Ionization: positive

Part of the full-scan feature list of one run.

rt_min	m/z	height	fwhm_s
17.72	575.535	5.2e1	14
17.72	551.527	5.2e1	7
17.72	600.557	4.5e1	5
17.72	583.596	3.9e1	5
17.72	626.666	3.0e1	5
17.72	612.645	3.0e1	3
17.72	503.423	2.8e1	5
17.72	495.458	2.6e1	6
17.72	743.714	2.0e1	8
17.73	528.559	2.6e1	3
17.73	491.422	2.4e1	6
17.73	497.490	1.9e1	7
17.73	391.285	1.6e1	4
17.74	573.504	5.0e1	14
17.74	534.505	4.5e1	5
17.74	525.523	4.0e1	4
17.74	532.483	3.6e1	6
17.74	523.489	3.5e1	7
17.74	728.709	3.5e1	5
17.74	504.438	2.3e1	5
17.74	441.370	2.0e1	4
17.74	136.023	1.7e1	8
17.75	673.643	4.3e1	5
17.75	657.609	3.9e1	9
17.75	445.326	3.5e1	6
17.75	663.460	3.2e1	5
17.75	313.239	2.8e1	4
17.75	694.504	2.3e1	9
17.75	764.559	1.9e1	7
17.75	366.331	1.6e1	7
17.76	642.588	4.9e1	3
17.76	526.537	4.6e1	15
17.76	560.517	4.6e1	4
17.76	561.515	4.1e1	3
17.76	511.506	3.9e1	8
17.76	129.989	3.6e1	8
17.76	217.109	3.0e1	7
17.76	509.477	2.9e1	7
17.76	519.469	2.6e1	5
17.76	685.448	2.5e1	3
17.76	530.469	2.4e1	4
17.76	304.974	2.2e1	5
17.76	621.429	1.4e1	4
17.77	586.532	4.9e1	5
17.77	522.500	4.9e1	3
17.77	539.537	4.8e1	5
17.77	698.660	3.5e1	6
17.77	508.481	3.2e1	4
17.77	685.642	3.2e1	3
17.77	406.334	2.7e1	4
17.77	569.489	2.4e1	5
17.77	521.485	4.0e1	7
17.77	760.755	2.5e1	5
17.77	407.341	1.6e1	4
17.77	463.405	1.3e1	3
17.78	686.647	4.9e1	6
17.78	672.640	4.7e1	3
17.78	273.174	2.4e1	3
17.79	391.295	1.6e1	3
17.80	528.860	2.1e1	5
17.82	102.033	3.3e1	2
17.83	139.929	2.7e1	4
17.83	137.968	4.7e1	4
17.83	391.791	3.8e1	7
17.83	240.892	3.6e1	4
17.83	124.961	3.3e1	6
17.83	158.003	2.6e1	4
17.84	159.967	4.8e1	2
17.84	362.801	2.5e1	2
17.84	255.909	1.8e1	3
17.86	133.932	1.3e1	3
17.87	356.824	2.0e1	4
17.87	430.737	1.7e1	4
17.88	341.814	4.7e1	5
17.88	396.749	4.1e1	3
17.88	272.885	3.4e1	3
17.88	398.755	1.8e1	4
17.89	293.858	5.1e1	5
17.89	174.958	4.2e1	4
17.89	283.915	2.4e1	4
17.90	199.988	5.1e1	8
17.90	464.715	6.9e0	3
17.92	127.971	1.7e1	4
17.93	262.863	3.7e1	7
17.93	294.867	2.2e1	4
17.93	253.835	1.3e1	5
17.94	105.963	7.1e0	4
17.94	110.521	4.3e1	11
17.94	136.462	2.0e1	7
17.94	131.975	2.0e1	7
17.94	133.934	1.5e1	5
17.94	113.015	1.2e1	4
17.94	411.754	6.1e0	3
17.95	137.990	3.0e1	7
17.95	176.972	2.7e1	4
17.95	570.708	2.1e1	3
17.95	129.961	1.8e1	5
17.95	477.740	1.2e1	4
17.96	102.020	9.1e0	6
17.97	260.878	3.3e1	5
17.97	238.376	1.4e1	4
17.97	597.653	1.4e1	5
17.98	115.970	4.1e1	6
17.98	146.976	2.4e1	9
17.98	276.898	2.3e1	4
17.98	525.713	1.9e1	6
17.98	451.776	1.9e1	4
17.98	277.868	1.6e1	5
17.98	478.727	1.1e1	3
17.98	125.471	9.1e0	3
17.99	141.004	1.8e1	5
17.99	288.896	1.7e1	4
17.99	113.018	1.1e1	6
17.99	117.937	2.7e1	4
17.99	126.963	2.7e1	8
17.99	129.956	1.8e1	7
17.99	206.434	9.6e0	5
17.99	214.898	7.1e0	3
18.00	149.957	4.2e1	5
18.00	208.422	1.1e1	4
18.00	714.582	9.1e0	6
18.01	131.977	2.6e1	3
18.01	109.021	2.0e1	15
18.01	248.864	9.1e0	3
18.02	156.969	4.1e1	9
18.02	185.992	2.6e1	9
18.02	449.781	1.5e1	5
18.02	435.723	1.3e1	4
18.03	510.822	1.0e1	4
18.04	409.801	2.1e1	7
18.04	127.455	1.5e1	10
18.05	148.473	1.6e1	6
18.05	404.820	1.3e1	7
18.05	642.641	1.2e1	3
18.05	412.787	1.1e1	4
18.06	304.892	3.5e1	5
18.06	244.880	2.5e1	6
18.06	334.785	1.3e1	5
18.06	136.459	1.3e1	8
18.06	208.945	9.3e0	7
18.06	353.770	7.1e0	5
18.07	259.894	5.3e1	9
18.07	145.931	2.7e1	2
18.07	217.864	2.1e1	5
18.07	297.888	1.1e1	2
18.08	305.898	2.2e1	4
18.08	262.863	2.2e1	6
18.08	218.869	1.6e1	5
18.08	204.964	7.1e0	4
18.08	245.865	6.4e0	5
18.09	235.871	1.2e1	6
18.09	247.949	7.1e0	5
18.10	276.899	3.5e1	9
18.10	262.857	2.5e1	6
18.10	185.985	2.0e1	5
18.10	420.787	1.7e1	8
18.10	153.954	1.1e1	3
18.10	122.966	9.0e0	6
18.11	509.721	2.6e1	5
18.11	464.730	8.2e0	4
18.11	100.936	6.7e0	6
18.11	109.959	6.1e0	4
18.11	470.807	6.1e0	5
18.12	145.936	4.3e1	2
18.12	136.463	1.1e1	6
18.12	365.803	8.9e0	6
18.12	538.714	8.1e0	4
18.13	110.517	1.5e1	4
18.13	230.889	1.2e1	4
18.14	318.801	3.6e1	7
18.14	117.937	2.7e1	6
18.14	300.905	1.0e1	4
18.15	361.800	1.4e1	6
18.16	481.737	1.7e1	2
18.16	110.521	1.7e1	4
18.16	125.967	1.1e1	6
18.16	131.929	1.0e1	5
18.16	478.708	8.1e0	4
18.16	143.962	4.3e1	15
18.17	406.785	2.0e1	4
18.18	304.896	3.9e1	5
18.18	244.873	2.9e1	5
18.18	117.960	1.8e1	4
18.18	277.860	9.1e0	6
18.19	112.015	2.1e1	4
18.19	361.812	1.3e1	5
18.19	319.795	7.1e0	7
18.20	241.890	3.8e1	4
18.20	145.932	3.3e1	6
18.20	158.001	1.1e1	5
18.21	185.984	2.0e1	4
18.21	365.798	1.2e1	4
18.21	109.024	7.1e0	6
18.22	241.896	2.3e1	6
18.22	480.725	1.9e1	4
18.22	127.460	6.1e0	2
18.22	110.525	6.1e0	4
18.23	303.885	2.1e1	4
18.24	115.971	4.1e1	13
18.24	276.902	2.9e1	8
18.25	241.891	2.5e1	4
18.25	414.750	1.1e1	6
18.26	525.702	8.1e0	4
18.26	288.903	6.2e0	4
18.27	147.973	1.2e1	2
18.27	364.801	1.1e1	3
18.28	126.977	2.0e1	4
18.28	158.006	1.3e1	5
18.29	145.935	4.5e1	3
18.29	275.893	1.4e1	5
18.30	124.955	9.4e0	4
18.30	187.961	7.1e0	5
18.31	242.893	7.1e0	4
18.31	138.971	6.1e0	4
18.32	363.800	2.8e1	4
18.32	131.929	9.9e0	5
18.32	334.868	8.1e0	5
18.33	115.968	3.1e1	5
18.33	218.868	7.1e0	7
18.33	103.957	6.1e0	7
18.34	143.962	5.1e1	4
18.34	101.968	7.2e0	3
18.35	182.985	5.1e1	7
18.35	107.952	1.0e1	2
18.36	253.837	5.5e0	5
18.37	304.900	1.8e1	5
18.37	137.965	1.2e1	8
18.37	183.983	9.1e0	6
18.37	125.970	8.1e0	5
18.38	100.511	1.5e1	3
18.38	140.996	1.5e1	4
18.38	185.986	1.4e1	10
18.38	261.881	1.0e1	4
18.38	112.022	7.1e0	5
18.38	361.795	9.1e0	2
18.39	135.947	2.3e1	10
18.40	145.931	3.1e1	5
18.40	481.722	7.1e0	4
18.41	241.885	1.8e1	12
18.42	195.911	9.9e0	4
18.43	139.968	5.1e1	8
18.43	107.951	1.9e1	8
18.43	112.960	1.9e1	6
18.43	145.938	4.2e1	5
18.44	111.970	2.6e1	4
18.44	101.970	7.4e0	3
18.46	144.957	1.4e1	3
18.46	102.088	1.2e1	3
18.46	153.948	7.1e0	5
18.46	310.853	7.0e0	3
18.47	235.871	1.4e1	3
18.47	131.939	9.5e0	8
18.48	135.951	2.4e1	4
18.48	171.996	8.1e0	7
18.49	143.964	5.2e1	17
18.49	408.791	2.9e1	12
18.50	146.942	2.3e1	5
18.50	102.095	1.3e1	5
18.53	119.954	6.1e0	5
18.54	155.004	2.5e1	8
18.54	131.978	6.1e0	5
18.54	135.945	2.1e1	5
18.56	159.969	3.8e1	3
18.57	100.933	1.7e1	8
18.57	112.958	1.5e1	6
18.57	305.913	8.1e0	5
18.58	111.027	7.4e0	6
18.58	100.507	7.1e0	5
18.61	139.966	3.5e1	9
18.61	263.866	2.5e1	5
18.61	114.969	2.4e1	4
18.62	111.975	1.5e1	9
18.64	146.939	2.1e1	4
18.64	256.889	1.1e1	6
18.67	145.933	4.9e1	8
18.67	143.959	4.3e1	11
18.68	146.943	2.2e1	4
18.68	145.956	2.0e1	4
18.68	111.033	8.0e0	4
18.70	102.093	1.6e1	8
18.70	201.012	7.1e0	4
18.71	142.969	3.4e1	5
18.71	144.960	6.1e0	6
18.72	114.965	1.9e1	4
18.72	183.989	6.1e0	4
18.73	139.969	2.9e1	9
18.73	246.865	2.3e1	7
18.73	101.961	6.1e0	7
18.75	130.970	3.9e1	12
18.76	142.964	2.5e1	5
18.76	260.876	9.1e0	4
18.76	105.935	6.1e0	3
18.77	512.833	6.1e0	3
18.78	156.968	7.1e0	8
18.79	182.985	1.5e1	3
18.79	115.975	7.1e0	3
18.80	137.981	5.7e0	4
18.81	135.948	3.5e1	20
18.81	159.970	2.9e1	12
18.83	408.802	1.7e1	7
18.83	185.989	1.1e1	10
18.85	142.961	3.2e1	3
18.85	146.943	2.7e1	4
18.87	128.953	4.1e1	20
18.87	163.941	2.0e1	6
18.88	142.964	2.1e1	6
18.88	116.951	1.0e1	5
18.89	146.939	2.3e1	4
18.89	258.891	2.2e1	4
18.89	303.880	6.1e0	6
18.90	100.933	2.2e1	22
18.91	408.789	1.5e1	5
18.91	155.008	1.4e1	6
18.91	144.957	7.5e0	4
18.92	259.886	8.1e0	6
18.92	145.932	3.7e1	6
18.94	159.968	1.9e1	9
18.95	119.949	7.1e0	6
18.96	146.943	3.3e1	8
18.97	139.963	2.6e1	7
18.97	163.940	1.7e1	6
18.98	258.885	2.2e1	5
18.98	259.891	7.1e0	6
18.98	217.865	7.1e0	4
18.98	143.963	3.6e1	20
19.03	145.953	2.1e1	5
19.03	101.963	8.8e0	6
19.04	101.967	8.1e0	8
19.04	128.037	6.9e0	3
19.05	128.955	3.5e1	9
19.06	246.870	1.3e1	7
19.07	453.784	1.2e1	4
19.08	139.963	1.9e1	5
19.09	135.947	4.8e1	18
19.09	146.938	2.6e1	8
19.10	145.931	4.1e1	7
19.11	144.960	1.3e1	4
19.11	262.864	1.1e1	6
19.11	408.780	1.0e1	3
19.12	116.946	1.1e1	4
19.13	163.940	2.0e1	5
19.13	102.090	1.6e1	8
19.14	142.964	1.8e1	5
19.15	146.942	2.5e1	10
19.17	143.960	2.9e1	19
19.18	160.981	5.1e0	4
19.20	145.938	4.6e1	3
19.22	236.946	6.1e0	5
19.24	163.945	1.8e1	5
19.24	281.056	9.1e0	7
19.24	111.029	8.1e0	8
19.24	160.997	7.1e0	4
19.25	116.952	8.1e0	4
19.25	128.953	3.2e1	11
19.25	130.971	2.4e1	4
19.25	102.092	1.8e1	5
19.26	195.917	1.1e1	4
19.26	101.964	8.1e0	4
19.26	154.968	5.9e0	4
19.27	139.965	1.9e1	10
19.29	130.968	3.1e1	4
19.30	186.960	1.8e1	3
19.30	241.890	9.8e0	4
19.31	144.955	7.1e0	5
19.32	140.992	8.0e0	4
19.32	139.023	6.6e0	3
19.34	126.949	8.1e0	5
19.36	145.934	4.6e1	3
19.37	186.960	2.0e1	7
19.37	100.937	1.6e1	6
19.37	146.935	1.5e1	4
19.38	139.023	6.1e0	7
19.38	185.982	6.1e0	3
19.39	107.955	2.3e1	6
19.39	105.968	6.1e0	5
19.41	128.955	3.2e1	5
19.42	163.938	1.7e1	4
19.47	130.967	2.6e1	7
